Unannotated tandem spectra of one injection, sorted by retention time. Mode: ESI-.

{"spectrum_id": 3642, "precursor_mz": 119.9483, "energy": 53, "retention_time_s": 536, "mz": [58.551, 61.988, 67.795, 72.337, 78.754, 83.896, 91.990, 94.644, 94.847, 98.225, 110.234], "intensity": [4, 100, 3, 4, 3, 4, 6, 4, 4, 3, 3]}

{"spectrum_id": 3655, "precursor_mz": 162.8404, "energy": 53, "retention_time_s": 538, "mz": [59.043, 71.043, 91.994, 162.841], "intensity": [1, 1, 1, 100]}

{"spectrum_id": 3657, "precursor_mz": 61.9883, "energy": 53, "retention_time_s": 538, "mz": [61.988], "intensity": [100]}

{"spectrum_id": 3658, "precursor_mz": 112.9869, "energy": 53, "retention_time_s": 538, "mz": [68.996, 112.987], "intensity": [100, 3]}

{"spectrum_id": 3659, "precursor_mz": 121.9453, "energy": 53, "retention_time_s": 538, "mz": [52.738, 57.225, 58.960, 59.588, 61.988, 64.350, 66.077, 74.360, 81.652], "intensity": [4, 4, 4, 4, 100, 4, 4, 4, 4]}

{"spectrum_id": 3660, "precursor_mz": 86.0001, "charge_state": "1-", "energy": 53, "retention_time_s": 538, "mz": [50.327, 56.160, 58.451, 64.416, 86.000], "intensity": [11, 11, 10, 15, 100]}

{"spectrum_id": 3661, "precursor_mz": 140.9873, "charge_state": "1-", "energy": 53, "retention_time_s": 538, "mz": [70.753, 72.359, 74.591, 87.860, 119.239, 129.747], "intensity": [79, 72, 78, 74, 100, 90]}

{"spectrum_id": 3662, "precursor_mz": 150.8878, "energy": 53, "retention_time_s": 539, "mz": [53.900, 91.990, 92.929, 93.116], "intensity": [23, 29, 100, 28]}

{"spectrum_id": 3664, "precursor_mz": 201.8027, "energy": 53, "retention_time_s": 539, "mz": [56.530, 59.449, 59.926, 62.586, 91.993, 164.837], "intensity": [24, 29, 29, 32, 35, 100]}

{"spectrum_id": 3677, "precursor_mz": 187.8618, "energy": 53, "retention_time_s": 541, "mz": [61.988, 141.869, 159.880, 187.862], "intensity": [100, 69, 44, 7]}

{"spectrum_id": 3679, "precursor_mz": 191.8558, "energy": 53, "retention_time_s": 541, "mz": [54.938, 61.988, 66.010, 74.881, 91.992, 122.971, 145.864, 163.874, 191.856], "intensity": [3, 100, 6, 4, 5, 3, 53, 33, 8]}

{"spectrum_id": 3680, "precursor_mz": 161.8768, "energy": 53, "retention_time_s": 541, "mz": [91.992, 110.911, 143.867, 159.033, 161.877], "intensity": [38, 18, 100, 20, 97]}

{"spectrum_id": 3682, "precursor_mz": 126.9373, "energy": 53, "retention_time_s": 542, "mz": [56.052, 82.947, 91.992], "intensity": [11, 100, 18]}

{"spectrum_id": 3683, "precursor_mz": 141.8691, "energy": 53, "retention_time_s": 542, "mz": [55.202, 62.228, 71.725, 77.579, 91.993, 104.516, 141.869], "intensity": [45, 48, 53, 51, 100, 79, 58]}

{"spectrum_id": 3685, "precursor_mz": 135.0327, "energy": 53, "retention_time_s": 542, "mz": [65.015, 87.069, 91.991, 92.026, 135.033], "intensity": [46, 21, 26, 100, 63]}

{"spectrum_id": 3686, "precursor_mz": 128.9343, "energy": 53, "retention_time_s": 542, "mz": [84.944, 88.124, 101.130, 125.054], "intensity": [100, 28, 32, 29]}

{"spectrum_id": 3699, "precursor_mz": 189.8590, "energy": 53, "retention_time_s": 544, "mz": [61.988, 69.016, 72.957, 143.867, 161.877], "intensity": [100, 3, 3, 64, 38]}

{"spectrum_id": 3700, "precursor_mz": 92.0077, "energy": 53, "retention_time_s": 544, "mz": [57.217], "intensity": [100]}

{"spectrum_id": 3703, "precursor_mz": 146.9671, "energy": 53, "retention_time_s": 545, "mz": [61.988, 85.043, 124.052, 126.871], "intensity": [100, 3, 3, 3]}

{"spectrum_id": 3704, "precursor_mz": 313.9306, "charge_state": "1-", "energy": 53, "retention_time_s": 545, "mz": [61.988, 91.991, 127.277, 221.023], "intensity": [100, 3, 2, 3]}

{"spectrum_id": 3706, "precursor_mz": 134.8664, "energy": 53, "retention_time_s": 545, "mz": [65.015, 91.989, 92.026, 134.867], "intensity": [25, 19, 29, 100]}

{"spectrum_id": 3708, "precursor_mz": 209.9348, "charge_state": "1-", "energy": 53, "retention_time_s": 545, "mz": [72.925, 91.988, 91.993, 140.951, 199.828], "intensity": [83, 93, 100, 75, 91]}

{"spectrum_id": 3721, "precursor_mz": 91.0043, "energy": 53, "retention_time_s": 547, "mz": [50.204, 50.398, 51.764, 63.555, 75.066, 79.261, 80.052, 80.280, 81.146], "intensity": [74, 77, 71, 88, 91, 91, 88, 87, 100]}

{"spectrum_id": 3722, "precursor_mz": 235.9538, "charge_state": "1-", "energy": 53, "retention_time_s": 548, "mz": [61.988], "intensity": [100]}

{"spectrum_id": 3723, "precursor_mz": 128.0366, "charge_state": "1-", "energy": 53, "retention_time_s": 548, "mz": [56.060, 56.095, 59.198, 71.935, 78.628, 83.534, 89.483, 94.319, 98.311, 128.037], "intensity": [6, 7, 8, 7, 7, 7, 10, 8, 8, 100]}

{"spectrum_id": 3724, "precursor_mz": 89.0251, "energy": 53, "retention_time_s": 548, "mz": [58.900, 66.843, 89.025], "intensity": [3, 4, 100]}

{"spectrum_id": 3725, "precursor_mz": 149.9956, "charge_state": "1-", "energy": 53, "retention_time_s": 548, "mz": [70.059, 91.990, 109.845, 116.133, 131.995, 149.996], "intensity": [55, 100, 47, 44, 58, 80]}

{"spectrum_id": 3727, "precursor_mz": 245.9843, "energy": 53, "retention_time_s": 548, "mz": [61.988, 91.992], "intensity": [100, 3]}

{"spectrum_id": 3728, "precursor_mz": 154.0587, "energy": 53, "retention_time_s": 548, "mz": [50.144, 50.510, 51.252, 60.772, 66.063, 73.667, 82.647, 88.512, 91.989, 91.994, 92.343, 106.493, 123.554, 131.557], "intensity": [57, 58, 56, 56, 74, 71, 61, 62, 100, 97, 67, 65, 73, 66]}

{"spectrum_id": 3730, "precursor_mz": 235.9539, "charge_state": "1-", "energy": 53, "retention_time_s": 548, "mz": [51.371, 57.103, 61.988, 68.075, 70.375, 91.991, 115.570, 132.685, 180.281, 183.546, 195.706], "intensity": [4, 4, 100, 4, 4, 13, 5, 4, 5, 5, 5]}

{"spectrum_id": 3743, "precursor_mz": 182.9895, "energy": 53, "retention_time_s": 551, "mz": [68.996, 112.987], "intensity": [100, 26]}

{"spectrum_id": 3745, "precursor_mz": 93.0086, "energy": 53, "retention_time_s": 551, "mz": [50.972, 64.007, 65.015, 73.018, 93.010], "intensity": [51, 66, 100, 52, 67]}

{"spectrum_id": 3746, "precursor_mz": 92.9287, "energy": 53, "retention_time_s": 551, "mz": [52.152, 54.588, 65.015, 67.200, 70.453, 92.929], "intensity": [68, 75, 87, 81, 65, 100]}

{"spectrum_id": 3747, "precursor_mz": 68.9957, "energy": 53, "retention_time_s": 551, "mz": [64.350], "intensity": [100]}

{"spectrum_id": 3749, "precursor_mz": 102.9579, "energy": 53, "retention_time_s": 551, "mz": [51.018, 57.266, 61.822, 61.989, 62.151, 80.614, 83.806, 90.043, 99.680], "intensity": [39, 36, 41, 100, 37, 44, 59, 46, 46]}

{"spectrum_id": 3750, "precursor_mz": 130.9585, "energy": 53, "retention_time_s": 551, "mz": [50.747, 69.094, 70.038, 91.993, 101.266, 105.541], "intensity": [65, 63, 71, 100, 76, 80]}

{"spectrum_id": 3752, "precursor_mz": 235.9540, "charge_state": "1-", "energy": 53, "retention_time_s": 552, "mz": [55.322, 61.988, 63.993, 81.254, 98.882, 113.541, 177.624], "intensity": [3, 100, 6, 4, 4, 5, 5]}

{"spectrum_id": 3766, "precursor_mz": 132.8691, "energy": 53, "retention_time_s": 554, "mz": [59.888, 68.996, 71.014, 91.021, 91.989, 91.994, 115.005, 132.869], "intensity": [6, 38, 10, 8, 8, 10, 16, 100]}

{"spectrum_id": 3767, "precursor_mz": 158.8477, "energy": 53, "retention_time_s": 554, "mz": [58.059, 61.988, 91.990, 107.039, 128.934, 158.849], "intensity": [19, 17, 28, 24, 22, 100]}

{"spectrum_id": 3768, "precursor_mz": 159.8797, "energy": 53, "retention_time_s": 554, "mz": [61.988, 65.983, 91.989, 141.870, 159.880], "intensity": [100, 13, 19, 84, 62]}

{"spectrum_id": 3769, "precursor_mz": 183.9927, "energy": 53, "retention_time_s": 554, "mz": [68.996, 69.999, 76.093, 93.098, 95.987, 104.936, 113.991], "intensity": [100, 58, 8, 9, 8, 9, 25]}

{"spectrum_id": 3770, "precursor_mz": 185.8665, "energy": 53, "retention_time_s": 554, "mz": [57.976, 61.988, 91.991, 139.874, 157.884], "intensity": [10, 100, 21, 68, 51]}

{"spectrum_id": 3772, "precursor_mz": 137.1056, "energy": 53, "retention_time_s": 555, "mz": [82.007, 91.991, 137.106], "intensity": [26, 43, 100]}

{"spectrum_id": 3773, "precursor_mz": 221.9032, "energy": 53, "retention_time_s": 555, "mz": [82.012, 88.874, 91.992, 99.927, 118.901, 170.188, 203.876], "intensity": [35, 37, 75, 76, 100, 37, 40]}

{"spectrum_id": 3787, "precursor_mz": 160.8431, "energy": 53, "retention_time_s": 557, "mz": [91.095, 100.935, 160.843], "intensity": [1, 1, 100]}

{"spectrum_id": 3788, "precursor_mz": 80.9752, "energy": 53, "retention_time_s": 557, "mz": [56.349], "intensity": [100]}

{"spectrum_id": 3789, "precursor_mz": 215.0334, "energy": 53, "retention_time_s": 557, "mz": [61.988, 91.992, 122.896, 168.888, 186.899], "intensity": [77, 2, 100, 6, 16]}

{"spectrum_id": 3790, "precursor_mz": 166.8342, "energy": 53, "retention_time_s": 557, "mz": [68.996, 84.104, 85.964, 121.098, 166.834], "intensity": [25, 17, 18, 19, 100]}

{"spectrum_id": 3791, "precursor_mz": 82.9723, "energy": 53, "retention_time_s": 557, "mz": [56.299, 70.541, 75.389], "intensity": [70, 100, 82]}

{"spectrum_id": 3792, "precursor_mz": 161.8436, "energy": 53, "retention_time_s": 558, "mz": [57.986, 60.074, 131.068, 139.025, 143.866, 144.172, 148.953, 161.844], "intensity": [16, 15, 16, 17, 100, 16, 17, 63]}

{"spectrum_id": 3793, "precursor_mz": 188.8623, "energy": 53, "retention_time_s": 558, "mz": [61.988, 91.993, 142.870, 160.881], "intensity": [100, 21, 36, 32]}

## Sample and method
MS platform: Thermo Q Exactive Orbitrap
Study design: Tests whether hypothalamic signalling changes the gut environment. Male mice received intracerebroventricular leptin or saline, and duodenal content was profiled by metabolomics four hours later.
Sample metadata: run type: blank
Dataset: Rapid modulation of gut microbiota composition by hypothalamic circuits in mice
